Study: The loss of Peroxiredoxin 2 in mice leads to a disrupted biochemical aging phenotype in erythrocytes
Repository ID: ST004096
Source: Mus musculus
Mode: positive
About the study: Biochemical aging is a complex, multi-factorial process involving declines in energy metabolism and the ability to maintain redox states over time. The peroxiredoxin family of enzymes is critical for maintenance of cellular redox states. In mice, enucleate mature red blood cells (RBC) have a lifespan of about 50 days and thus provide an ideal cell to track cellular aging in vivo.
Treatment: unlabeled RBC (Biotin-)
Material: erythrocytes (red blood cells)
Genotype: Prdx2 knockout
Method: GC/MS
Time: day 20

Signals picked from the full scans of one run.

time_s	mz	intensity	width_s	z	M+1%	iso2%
630	428.1	1.4e5	1	-	-	-
630	188.2	2.5e5	1	-	-	-
630	429.3	6.8e4	2	-	-	-
631	217.2	2.1e5	1	1	18	19
631	518.1	1.3e5	1	-	-	-
631	189.1	9.1e4	2	-	-	-
631	117.0	7.1e4	2	-	-	-
631	174.0	6.4e4	2	-	-	-
633	202.2	3.0e5	2	-	-	-
633	293.2	8.4e4	2	-	-	-
633	163.0	7.3e4	2	-	-	-
633	221.1	2.8e5	1	1	26	18
633	143.3	2.1e5	1	-	-	-
633	188.2	2.1e5	2	-	-	-
633	71.0	1.9e5	1	-	-	-
633	89.1	1.3e5	1	-	-	-
633	265.1	1.3e5	1	-	-	-
633	230.2	1.3e5	1	-	-	-
633	102.0	1.3e5	1	-	-	-
633	115.1	1.1e5	1	-	-	-
633	393.3	1.1e5	1	-	-	-
633	177.1	1.0e5	1	-	-	-
633	144.6	9.9e4	1	-	-	-
633	435.2	9.7e4	2	1	35	-
633	332.1	9.2e4	2	-	-	-
633	56.1	9.0e4	1	-	-	-
633	307.2	8.7e4	1	-	-	-
633	157.2	8.6e4	1	-	-	-
633	242.3	7.8e4	1	-	-	-
633	100.9	7.4e4	2	-	-	-
633	142.7	7.2e4	1	-	-	-
633	213.3	7.1e4	1	-	-	-
633	331.3	6.9e4	1	-	-	-
633	142.1	6.9e4	2	-	-	-
633	345.1	6.9e4	1	-	-	-
633	156.3	6.6e4	2	-	-	-
633	145.3	3.5e5	1	-	-	-
633	201.8	3.5e5	1	-	-	-
633	201.2	3.4e5	1	-	-	-
633	215.1	2.8e5	2	-	-	-
633	291.3	2.8e5	1	-	-	-
633	130.1	2.7e5	1	-	-	-
633	116.2	2.4e5	2	-	-	-
633	220.2	2.2e5	1	-	-	-
633	132.2	2.1e5	2	-	-	-
633	243.1	1.9e5	1	-	-	-
633	306.2	1.7e5	1	-	-	-
633	317.2	1.7e5	1	-	-	-
633	59.1	1.6e5	1	-	-	-
633	319.1	1.4e5	1	1	26	-
633	187.1	1.4e5	1	-	-	-
633	229.1	1.2e5	1	-	-	-
633	169.3	1.2e5	1	-	-	-
633	292.1	1.1e5	1	-	-	-
633	89.0	9.6e4	2	-	-	-
633	55.1	9.2e4	1	-	-	-
633	175.2	9.0e4	1	-	-	-
633	244.2	9.0e4	1	-	-	-
633	245.2	8.9e4	1	-	-	-
633	318.2	8.3e4	1	-	-	-
633	232.0	7.9e4	2	-	-	-
633	127.1	7.6e4	1	-	-	-
633	113.1	7.5e4	1	-	-	-
633	303.2	6.6e4	1	-	-	-
634	200.7	1.3e5	2	-	-	-
634	209.1	1.2e5	2	-	-	-
634	199.9	1.0e5	2	-	-	-
634	101.1	9.9e4	1	-	-	-
634	127.8	9.3e4	2	-	-	-
636	77.1	1.4e5	2	-	-	-
636	133.0	3.4e5	1	-	-	-
636	105.1	2.7e5	1	-	-	-
636	55.1	2.6e5	1	-	-	-
636	118.9	2.0e5	1	-	-	-
636	104.1	1.9e5	1	-	-	-
636	71.0	1.8e5	1	-	-	-
636	90.3	1.7e5	1	-	-	-
636	78.1	1.6e5	1	-	-	-
636	117.0	1.2e5	1	-	-	-
636	65.1	1.2e5	1	-	-	-
636	106.0	1.0e5	1	1	13	-
636	115.2	9.0e4	1	-	-	-
636	69.1	9.0e4	2	-	-	-
636	56.2	8.8e4	2	-	-	-
636	85.2	6.9e4	2	-	-	-
636	51.3	6.7e4	1	-	-	-
636	70.1	6.6e4	2	-	-	-
636	245.2	6.4e4	1	-	-	-
636	79.1	1.4e5	1	-	-	-
637	145.2	8.0e4	1	-	-	-
637	72.4	1.3e5	2	-	-	-
638	103.2	1.5e5	1	-	-	-
638	129.2	1.3e5	2	-	-	-
638	203.3	1.1e5	2	-	-	-
638	149.1	8.2e4	2	-	-	-
638	190.3	1.9e5	1	-	-	-
638	205.2	1.6e5	2	-	-	-
638	188.2	1.6e5	1	-	-	-
638	206.2	1.6e5	2	-	-	-
638	133.0	1.5e5	2	-	-	-
